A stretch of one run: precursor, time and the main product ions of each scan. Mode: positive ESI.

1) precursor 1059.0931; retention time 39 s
[91.052] 8
[91.069] 5
[93.066] 4
[103.051] 4
[121.064] 76
[122.067] 15
[133.104] 4
[138.090] 100
[139.094] 21
[188.079] 4
[207.039] 5
[894.215] 5
[922.012] 32
[923.016] 8

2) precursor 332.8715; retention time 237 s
[81.070] 19
[99.041] 26
[123.061] 16
[123.115] 67
[145.048] 35
[146.922] 16
[159.062] 34
[168.999] 15
[185.122] 15
[202.108] 32
[205.008] 18
[216.124] 100
[217.124] 23
[331.212] 16

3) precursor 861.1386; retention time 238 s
[243.303] 43
[453.233] 29
[495.810] 27
[545.192] 27
[629.496] 28
[691.919] 28
[712.592] 30
[730.737] 32
[744.948] 34
[747.218] 29
[807.370] 29
[852.120] 28
[857.636] 30
[861.135] 100

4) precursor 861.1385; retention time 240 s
[98.917] 21
[135.982] 20
[239.120] 22
[336.365] 25
[673.975] 22
[751.130] 21
[787.946] 23
[843.104] 31
[846.704] 23
[851.413] 22
[853.485] 26
[854.902] 22
[859.612] 21
[861.138] 100

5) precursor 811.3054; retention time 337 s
[184.075] 19
[206.888] 11
[214.983] 12
[286.955] 10
[306.142] 11
[361.031] 12
[400.962] 12
[409.174] 17
[424.724] 11
[425.137] 100
[426.138] 32
[427.136] 14
[695.366] 11
[697.034] 10

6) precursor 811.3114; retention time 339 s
[120.986] 4
[184.074] 5
[254.910] 3
[362.187] 3
[409.162] 4
[410.162] 7
[411.167] 3
[425.056] 4
[425.138] 100
[426.142] 28
[427.134] 23
[428.137] 5
[742.025] 4
[807.945] 3

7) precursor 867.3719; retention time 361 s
[438.192] 2
[453.169] 100
[454.174] 24
[455.171] 10
[456.179] 3

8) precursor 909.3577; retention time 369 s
[208.142] 7
[316.864] 7
[437.195] 100
[438.203] 27
[439.200] 12
[453.158] 17
[471.165] 9
[491.131] 16
[492.131] 11
[495.157] 22
[497.157] 18
[498.189] 7
[499.166] 25
[538.256] 8

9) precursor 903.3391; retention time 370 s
[359.190] 11
[374.083] 10
[437.196] 20
[439.209] 12
[487.246] 10
[488.287] 14
[489.134] 100
[489.205] 10
[490.141] 18
[491.139] 27
[492.138] 18
[508.149] 11
[531.182] 10
[736.060] 11

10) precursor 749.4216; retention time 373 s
[162.050] 9
[184.071] 8
[186.164] 10
[267.259] 8
[284.173] 8
[336.191] 8
[337.105] 8
[437.193] 100
[438.199] 23
[471.159] 8
[606.650] 10
[619.254] 11
[633.156] 8
[645.091] 8

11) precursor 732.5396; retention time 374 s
[117.092] 11
[166.171] 10
[184.073] 27
[204.055] 10
[233.178] 11
[248.132] 11
[300.291] 12
[313.184] 9
[318.300] 100
[319.178] 11
[319.308] 12
[437.189] 27
[511.119] 10
[618.967] 9

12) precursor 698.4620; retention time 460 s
[95.081] 7
[105.069] 11
[125.001] 16
[184.073] 100
[239.987] 8
[243.216] 9
[280.113] 9
[314.149] 8
[339.278] 9
[415.152] 10
[492.266] 8
[494.310] 8
[504.394] 8
[638.470] 9

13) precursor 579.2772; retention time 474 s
[95.079] 9
[119.087] 18
[119.106] 10
[143.049] 9
[271.287] 10
[311.252] 12
[337.218] 12
[357.128] 10
[411.401] 9
[561.258] 13
[576.414] 25
[577.416] 11
[577.518] 10
[579.275] 100

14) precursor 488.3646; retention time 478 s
[90.974] 15
[123.116] 23
[134.085] 18
[136.931] 15
[159.010] 15
[180.133] 16
[182.118] 17
[211.138] 16
[235.060] 16
[305.061] 16
[344.223] 18
[422.744] 20
[481.554] 19
[488.366] 100

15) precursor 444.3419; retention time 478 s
[176.066] 18
[176.148] 21
[190.123] 16
[199.956] 18
[261.129] 19
[295.202] 15
[300.038] 16
[301.230] 17
[366.311] 21
[414.977] 23
[423.676] 16
[441.452] 19
[442.342] 15
[444.340] 100

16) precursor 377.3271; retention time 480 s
[86.096] 31
[106.064] 31
[107.049] 35
[132.106] 33
[133.081] 28
[182.082] 100
[183.087] 42
[195.092] 28
[195.118] 38
[210.116] 40
[247.096] 35
[293.190] 33
[355.218] 31
[361.332] 31

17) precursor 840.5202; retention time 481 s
[121.877] 14
[146.982] 21
[173.017] 14
[184.073] 100
[292.979] 14
[480.316] 14
[502.515] 14
[577.518] 31
[580.532] 24
[723.484] 28
[780.565] 27
[782.562] 16
[783.572] 25
[840.511] 32

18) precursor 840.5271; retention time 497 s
[93.064] 10
[99.039] 10
[146.978] 9
[184.072] 100
[185.075] 9
[497.279] 10
[524.409] 9
[577.519] 13
[579.536] 18
[659.606] 10
[723.500] 11
[780.590] 11
[782.575] 32
[783.579] 13

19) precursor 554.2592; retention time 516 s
[89.054] 62
[119.085] 53
[121.069] 58
[157.098] 47
[184.001] 63
[277.183] 46
[282.119] 51
[283.266] 53
[308.145] 57
[350.190] 48
[371.139] 46
[409.295] 46
[413.266] 80
[554.256] 100

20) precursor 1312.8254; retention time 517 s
[86.091] 13
[184.072] 20
[204.085] 26
[604.374] 10
[628.612] 13
[723.496] 18
[780.542] 27
[782.566] 100
[783.572] 34
[784.562] 20
[786.612] 15
[788.675] 10
[797.553] 13
[1019.667] 11

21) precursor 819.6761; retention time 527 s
[137.152] 3
[183.050] 4
[184.073] 100
[185.076] 7
[633.574] 3
[675.622] 4
[760.586] 5
[761.580] 9
[815.692] 4
[816.642] 4
[816.699] 6
[817.673] 17
[817.775] 4
[819.677] 5

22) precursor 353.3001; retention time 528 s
[77.004] 11
[86.100] 10
[113.050] 11
[117.074] 12
[124.093] 10
[125.007] 10
[130.843] 10
[184.073] 100
[219.126] 12
[230.152] 10
[255.120] 11
[261.185] 10
[264.272] 27
[344.300] 11

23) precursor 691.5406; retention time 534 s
[184.073] 100
[185.075] 12
[215.140] 8
[267.235] 13
[308.296] 12
[326.302] 16
[534.525] 12
[549.493] 10
[550.517] 78
[551.519] 19
[552.537] 91
[553.536] 52
[554.541] 9
[689.433] 10

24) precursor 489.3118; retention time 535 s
[112.075] 16
[137.129] 15
[157.098] 10
[166.083] 12
[184.079] 11
[186.121] 13
[251.062] 11
[268.121] 12
[278.256] 11
[320.045] 11
[392.323] 12
[405.296] 12
[487.360] 15
[489.311] 100

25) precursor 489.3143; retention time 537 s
[114.033] 12
[121.060] 10
[137.095] 10
[173.041] 10
[176.062] 12
[210.180] 12
[239.178] 13
[239.236] 11
[369.331] 10
[394.848] 13
[470.327] 13
[487.361] 18
[487.514] 14
[489.313] 100

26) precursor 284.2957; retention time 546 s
[62.964] 11
[91.050] 12
[102.090] 10
[103.092] 12
[107.080] 24
[130.120] 12
[135.121] 14
[149.130] 11
[186.184] 12
[191.868] 13
[213.845] 12
[228.888] 11
[255.082] 10
[284.297] 100

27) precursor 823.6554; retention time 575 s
[86.096] 15
[164.004] 9
[184.072] 77
[185.074] 11
[204.083] 11
[265.273] 11
[305.980] 19
[306.980] 11
[423.324] 100
[424.325] 28
[425.326] 10
[426.327] 8
[441.342] 16
[650.555] 9

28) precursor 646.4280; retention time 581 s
[206.116] 13
[223.094] 12
[235.155] 13
[242.283] 11
[280.155] 16
[281.162] 21
[283.118] 19
[298.166] 12
[414.269] 13
[526.383] 14
[586.413] 18
[643.452] 14
[644.411] 21
[646.431] 100

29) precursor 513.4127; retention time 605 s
[83.082] 6
[88.070] 7
[184.079] 6
[186.094] 6
[197.130] 6
[233.175] 6
[294.278] 6
[301.258] 6
[391.442] 7
[408.375] 6
[423.353] 6
[433.367] 6
[449.104] 7
[513.413] 100

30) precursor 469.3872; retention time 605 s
[171.143] 7
[180.115] 7
[210.163] 10
[308.998] 9
[322.929] 12
[354.324] 7
[354.338] 7
[368.357] 11
[369.227] 6
[378.738] 7
[384.192] 6
[453.381] 6
[464.487] 7
[469.387] 100

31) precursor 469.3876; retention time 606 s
[86.091] 9
[133.063] 7
[153.051] 7
[162.126] 9
[239.147] 9
[268.153] 7
[275.247] 7
[283.296] 8
[354.346] 7
[355.338] 7
[357.327] 8
[455.334] 9
[467.460] 7
[469.386] 100

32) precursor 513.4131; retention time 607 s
[89.056] 10
[97.096] 12
[98.978] 10
[119.087] 10
[213.072] 12
[254.279] 10
[310.313] 11
[341.337] 9
[366.783] 11
[369.346] 12
[444.385] 10
[452.366] 9
[505.273] 10
[513.412] 100

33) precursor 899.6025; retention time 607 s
[117.093] 19
[184.073] 18
[207.248] 13
[219.176] 42
[220.172] 21
[231.188] 12
[261.209] 14
[321.248] 13
[354.316] 12
[605.502] 16
[759.542] 14
[791.581] 12
[896.646] 13
[899.599] 100

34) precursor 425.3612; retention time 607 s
[86.095] 11
[116.078] 9
[149.110] 10
[161.889] 18
[175.111] 11
[272.150] 10
[277.108] 9
[316.220] 7
[324.338] 8
[348.240] 7
[362.877] 10
[363.369] 8
[400.218] 11
[425.365] 100

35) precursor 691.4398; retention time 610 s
[184.073] 16
[205.087] 10
[251.093] 48
[252.094] 13
[269.106] 16
[307.150] 12
[325.170] 19
[519.294] 10
[579.330] 8
[631.421] 14
[632.424] 11
[688.474] 15
[689.486] 15
[691.440] 100

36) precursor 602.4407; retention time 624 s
[179.068] 14
[207.066] 41
[225.077] 100
[226.079] 23
[263.125] 14
[281.138] 37
[343.312] 16
[376.172] 15
[490.310] 33
[493.281] 15
[545.376] 22
[546.383] 15
[600.422] 26
[602.437] 46

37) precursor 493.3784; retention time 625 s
[121.060] 9
[253.044] 15
[309.109] 10
[339.313] 10
[354.360] 9
[365.162] 10
[366.185] 10
[405.327] 100
[406.325] 21
[433.322] 56
[434.323] 26
[451.332] 40
[452.334] 27
[493.372] 23

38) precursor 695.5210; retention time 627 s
[87.042] 7
[228.139] 9
[274.151] 14
[275.148] 10
[292.153] 10
[302.141] 20
[302.211] 7
[303.142] 12
[320.150] 100
[321.154] 21
[358.206] 7
[377.217] 8
[394.225] 9
[640.455] 10

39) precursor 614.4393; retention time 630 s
[122.070] 6
[204.139] 6
[235.203] 8
[276.115] 6
[341.300] 6
[390.197] 14
[428.234] 11
[502.316] 27
[503.320] 10
[504.316] 10
[566.567] 6
[577.514] 7
[612.643] 8
[614.441] 100

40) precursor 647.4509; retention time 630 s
[147.013] 9
[183.061] 10
[250.260] 9
[282.273] 10
[290.003] 9
[314.281] 13
[334.242] 10
[381.252] 11
[535.323] 26
[536.323] 15
[644.545] 16
[645.448] 12
[645.613] 13
[647.451] 100

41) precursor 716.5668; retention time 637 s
[83.082] 22
[95.083] 21
[146.106] 13
[184.072] 54
[252.270] 36
[264.271] 100
[265.273] 21
[272.264] 30
[518.496] 36
[536.509] 29
[575.510] 25
[576.520] 15
[577.521] 50
[578.522] 15

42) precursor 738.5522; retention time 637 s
[119.083] 16
[146.983] 13
[164.009] 31
[179.004] 11
[184.074] 29
[185.075] 14
[330.275] 12
[351.304] 10
[435.232] 11
[441.241] 23
[597.490] 15
[599.502] 33
[600.517] 11
[738.553] 100

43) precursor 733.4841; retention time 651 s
[99.116] 14
[123.114] 14
[124.997] 14
[175.131] 15
[184.073] 72
[184.103] 20
[279.084] 14
[333.190] 17
[441.403] 17
[589.561] 19
[592.530] 14
[616.511] 14
[673.483] 14
[733.484] 100

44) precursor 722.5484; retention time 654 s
[109.103] 15
[120.964] 20
[146.977] 28
[164.006] 26
[184.072] 57
[233.028] 15
[266.262] 15
[542.483] 40
[543.493] 18
[578.526] 18
[579.528] 15
[666.476] 31
[667.484] 19
[722.557] 100

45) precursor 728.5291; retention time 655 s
[184.074] 45
[228.083] 16
[235.104] 30
[261.075] 32
[279.084] 100
[297.096] 26
[298.099] 24
[340.209] 17
[353.159] 51
[409.223] 22
[543.497] 17
[666.480] 35
[725.557] 23
[726.591] 17

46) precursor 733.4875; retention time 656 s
[184.073] 60
[207.101] 7
[239.091] 6
[261.081] 6
[269.170] 6
[279.089] 17
[297.098] 16
[353.159] 8
[489.512] 8
[618.406] 8
[621.349] 9
[673.472] 11
[730.528] 10
[733.487] 100

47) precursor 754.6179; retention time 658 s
[124.998] 10
[181.049] 20
[184.072] 100
[207.065] 7
[209.080] 11
[235.059] 14
[253.072] 52
[254.073] 11
[271.083] 19
[361.277] 7
[383.208] 10
[710.385] 12
[711.382] 15
[712.379] 6

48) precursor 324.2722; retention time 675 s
[99.011] 15
[112.017] 15
[125.027] 8
[177.817] 8
[180.101] 8
[214.115] 10
[223.093] 11
[238.155] 10
[241.146] 8
[267.288] 8
[275.277] 9
[282.156] 8
[307.124] 9
[324.274] 100

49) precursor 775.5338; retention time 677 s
[98.989] 19
[164.006] 24
[184.072] 100
[263.089] 24
[276.885] 15
[280.092] 15
[355.215] 15
[528.508] 15
[595.470] 25
[641.519] 23
[730.458] 16
[771.614] 18
[773.611] 31
[775.534] 49

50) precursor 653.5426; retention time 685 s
[133.063] 15
[161.057] 13
[179.070] 12
[192.139] 9
[197.079] 8
[207.066] 19
[214.007] 5
[225.076] 100
[226.073] 6
[243.082] 13
[264.123] 34
[265.125] 6
[282.134] 8
[355.211] 11

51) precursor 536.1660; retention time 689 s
[147.063] 20
[149.043] 33
[207.028] 23
[239.093] 18
[262.253] 17
[263.258] 16
[281.053] 30
[282.050] 25
[282.280] 18
[299.061] 100
[300.064] 20
[300.309] 18
[301.068] 20
[415.038] 24

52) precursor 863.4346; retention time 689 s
[107.964] 15
[119.083] 18
[120.088] 28
[124.086] 19
[164.007] 15
[191.131] 17
[315.294] 14
[427.252] 20
[428.253] 26
[502.145] 18
[683.595] 15
[747.488] 16
[808.581] 22
[863.436] 100

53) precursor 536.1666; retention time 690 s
[147.063] 44
[149.044] 42
[167.054] 21
[239.094] 35
[262.254] 22
[281.050] 49
[281.294] 17
[282.280] 67
[299.062] 100
[300.061] 36
[301.064] 28
[344.980] 16
[415.036] 27
[416.037] 18

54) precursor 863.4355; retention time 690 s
[86.102] 11
[99.041] 10
[119.085] 21
[120.087] 17
[185.078] 11
[427.242] 21
[428.249] 27
[429.255] 14
[575.295] 12
[655.309] 14
[669.501] 10
[843.444] 15
[861.641] 10
[863.438] 100

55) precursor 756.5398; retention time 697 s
[98.983] 3
[115.077] 4
[116.116] 4
[124.997] 6
[146.984] 5
[161.040] 3
[184.073] 100
[185.073] 5
[253.074] 5
[254.074] 5
[321.147] 4
[712.388] 12
[754.568] 5
[756.536] 24

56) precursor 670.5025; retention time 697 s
[77.037] 10
[147.013] 10
[235.234] 9
[264.268] 15
[283.264] 14
[337.160] 11
[494.464] 9
[558.383] 22
[604.493] 9
[629.356] 9
[629.393] 17
[667.618] 16
[668.622] 16
[670.506] 100

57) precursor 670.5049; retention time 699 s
[133.082] 8
[156.922] 10
[207.143] 8
[223.991] 11
[265.291] 11
[309.211] 9
[343.332] 9
[428.247] 9
[446.253] 16
[531.494] 9
[558.376] 30
[559.373] 18
[666.592] 13
[670.504] 100

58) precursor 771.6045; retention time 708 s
[120.966] 28
[164.004] 20
[184.074] 51
[267.084] 22
[269.226] 17
[310.211] 17
[341.294] 23
[613.436] 17
[627.537] 25
[628.584] 21
[731.494] 21
[767.601] 17
[769.600] 42
[771.612] 100

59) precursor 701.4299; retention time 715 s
[99.071] 4
[122.108] 4
[156.078] 4
[184.072] 34
[184.102] 5
[228.150] 6
[339.289] 8
[497.279] 5
[587.441] 4
[624.402] 5
[628.951] 5
[645.370] 100
[646.372] 47
[647.374] 14

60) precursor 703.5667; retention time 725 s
[135.118] 16
[183.914] 13
[184.073] 100
[185.080] 17
[246.146] 13
[339.293] 20
[511.549] 13
[522.151] 15
[645.354] 17
[646.369] 27
[655.927] 13
[700.600] 14
[701.536] 18
[703.564] 15

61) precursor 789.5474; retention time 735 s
[124.089] 11
[124.996] 14
[139.113] 11
[146.984] 15
[164.003] 19
[184.073] 100
[184.099] 15
[185.073] 14
[279.087] 23
[593.541] 10
[649.530] 12
[786.592] 20
[787.596] 26
[789.549] 45

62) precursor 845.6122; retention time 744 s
[96.920] 15
[124.082] 16
[184.074] 15
[235.143] 15
[279.082] 22
[297.100] 23
[721.471] 26
[733.481] 19
[776.527] 30
[781.540] 17
[782.552] 18
[842.648] 30
[843.612] 15
[845.606] 100

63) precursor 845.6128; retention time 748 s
[184.071] 14
[207.139] 10
[208.108] 9
[235.093] 13
[237.110] 9
[279.079] 9
[296.872] 9
[297.099] 12
[722.480] 10
[780.553] 24
[783.585] 10
[842.657] 14
[843.671] 25
[845.611] 100

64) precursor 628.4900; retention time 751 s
[101.063] 8
[176.064] 8
[274.888] 10
[284.338] 9
[298.024] 8
[314.290] 9
[315.284] 8
[326.238] 9
[355.275] 10
[560.503] 100
[561.510] 52
[562.514] 13
[563.203] 9
[626.594] 10

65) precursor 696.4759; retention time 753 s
[80.080] 7
[144.077] 9
[244.967] 7
[264.116] 7
[559.420] 7
[560.500] 100
[560.628] 8
[561.503] 41
[562.505] 10
[566.773] 7
[569.702] 6
[682.629] 7
[693.532] 7
[694.632] 10

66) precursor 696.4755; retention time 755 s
[88.052] 7
[109.099] 8
[119.082] 9
[145.103] 9
[163.069] 8
[325.201] 9
[560.502] 100
[560.597] 10
[561.503] 52
[561.566] 9
[639.507] 10
[655.502] 8
[694.620] 12
[694.635] 12

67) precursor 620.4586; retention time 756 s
[107.962] 12
[121.069] 12
[226.949] 11
[262.181] 14
[264.274] 10
[431.205] 11
[554.855] 11
[560.500] 100
[561.510] 50
[561.575] 13
[576.498] 10
[617.597] 9
[618.531] 11
[618.605] 19

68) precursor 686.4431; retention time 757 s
[149.105] 9
[177.115] 10
[192.907] 12
[253.268] 10
[314.268] 11
[370.343] 10
[419.012] 11
[429.218] 10
[540.268] 11
[560.501] 100
[561.502] 43
[562.501] 18
[684.588] 23
[686.442] 15

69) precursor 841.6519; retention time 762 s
[207.099] 20
[217.086] 18
[235.092] 26
[275.207] 19
[279.090] 100
[281.015] 18
[297.097] 67
[298.099] 58
[409.228] 26
[540.337] 19
[783.581] 21
[785.596] 20
[824.636] 19
[839.645] 20

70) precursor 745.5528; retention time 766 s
[123.094] 16
[184.071] 100
[241.073] 24
[267.265] 21
[289.252] 17
[439.245] 18
[597.367] 16
[603.539] 39
[604.540] 22
[605.547] 25
[606.558] 21
[674.616] 19
[743.593] 28
[745.558] 55

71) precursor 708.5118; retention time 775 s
[495.267] 42
[496.268] 21
[551.331] 71
[552.332] 36
[607.389] 100
[608.395] 43
[609.393] 17
[611.614] 9
[663.453] 53
[663.555] 11
[664.457] 22
[665.464] 9
[704.518] 10
[705.507] 9

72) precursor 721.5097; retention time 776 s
[184.077] 9
[279.243] 7
[495.267] 10
[542.500] 10
[551.326] 14
[552.336] 8
[576.513] 9
[607.392] 12
[608.400] 13
[663.465] 11
[664.463] 11
[666.479] 8
[685.438] 100
[686.439] 9

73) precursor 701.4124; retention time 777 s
[56.001] 9
[86.095] 12
[184.073] 100
[185.073] 9
[208.065] 11
[253.069] 18
[266.286] 10
[279.263] 10
[339.285] 9
[370.279] 10
[537.483] 9
[660.573] 10
[698.327] 10
[701.414] 18

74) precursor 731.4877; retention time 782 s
[125.002] 8
[184.072] 25
[185.078] 6
[588.911] 6
[607.401] 8
[660.584] 9
[661.512] 6
[663.558] 6
[674.605] 6
[685.440] 8
[686.441] 100
[687.444] 84
[688.448] 35
[689.451] 6

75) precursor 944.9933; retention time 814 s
[293.970] 55
[365.938] 46
[393.820] 48
[531.057] 45
[598.865] 43
[624.785] 46
[675.615] 46
[688.666] 44
[733.230] 45
[766.679] 47
[846.522] 44
[852.292] 45
[883.586] 60
[944.997] 100

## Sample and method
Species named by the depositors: Homo sapiens
Instrument: maXis
Preparation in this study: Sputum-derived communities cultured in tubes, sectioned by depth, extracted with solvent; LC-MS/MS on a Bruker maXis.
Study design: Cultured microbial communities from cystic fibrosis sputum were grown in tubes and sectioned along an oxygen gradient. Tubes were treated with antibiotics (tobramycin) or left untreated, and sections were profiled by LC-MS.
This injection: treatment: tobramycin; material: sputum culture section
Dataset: 3D WinCF Tubes
Keywords: cystic fibrosis
